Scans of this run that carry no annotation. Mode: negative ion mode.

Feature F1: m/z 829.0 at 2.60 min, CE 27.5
414.1, 100
397.1, 4
353.2, 6

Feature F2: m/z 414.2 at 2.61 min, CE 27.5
397.1, 100
396.4, 33
355.1, 4
353.1, 32
341.1, 55
334.2, 5
190.0, 17

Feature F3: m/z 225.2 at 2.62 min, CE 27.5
209.0, 7
208.2, 7
207.0, 73
143.0, 27
125.1, 11
84.0, 4
83.1, 100
82.4, 10
81.0, 21

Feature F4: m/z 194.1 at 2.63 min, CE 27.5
193.9, 6
186.6, 9
152.1, 4
123.0, 14
79.9, 100

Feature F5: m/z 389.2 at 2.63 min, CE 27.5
309.1, 5
308.1, 18
307.1, 100
289.1, 14
264.1, 5
263.1, 37
248.0, 7
245.2, 7

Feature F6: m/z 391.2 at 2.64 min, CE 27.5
310.2, 7
309.1, 14
308.1, 100
307.1, 29
290.1, 13
289.1, 5
264.1, 31
263.1, 15
249.2, 6
246.1, 7

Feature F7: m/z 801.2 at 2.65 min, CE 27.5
783.1, 6
782.3, 4
722.3, 14
721.2, 50
411.1, 12
390.1, 4
389.2, 100

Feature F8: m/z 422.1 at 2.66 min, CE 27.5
406.1, 5
405.0, 100
378.0, 31
334.1, 6

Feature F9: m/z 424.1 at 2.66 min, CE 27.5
407.0, 100
406.0, 34
379.0, 12

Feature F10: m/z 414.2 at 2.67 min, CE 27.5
397.1, 23
396.2, 10
355.0, 100
353.1, 5
341.2, 9
338.0, 36
189.9, 4

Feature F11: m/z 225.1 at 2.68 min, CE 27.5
208.2, 6
207.1, 55
192.1, 7
180.8, 5
143.0, 36
125.0, 7
84.1, 6
82.9, 100
80.9, 17

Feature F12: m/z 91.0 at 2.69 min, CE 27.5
90.9, 100
88.9, 4
70.9, 11
59.0, 6

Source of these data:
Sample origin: Rattus norvegicus
Mass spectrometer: Thermo Q Exactive Orbitrap
Material: brain tissue
Method: negative mode, reversed phase C18-PFP
This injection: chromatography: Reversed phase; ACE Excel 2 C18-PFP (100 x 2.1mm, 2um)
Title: Cocaine administration and withdrawal
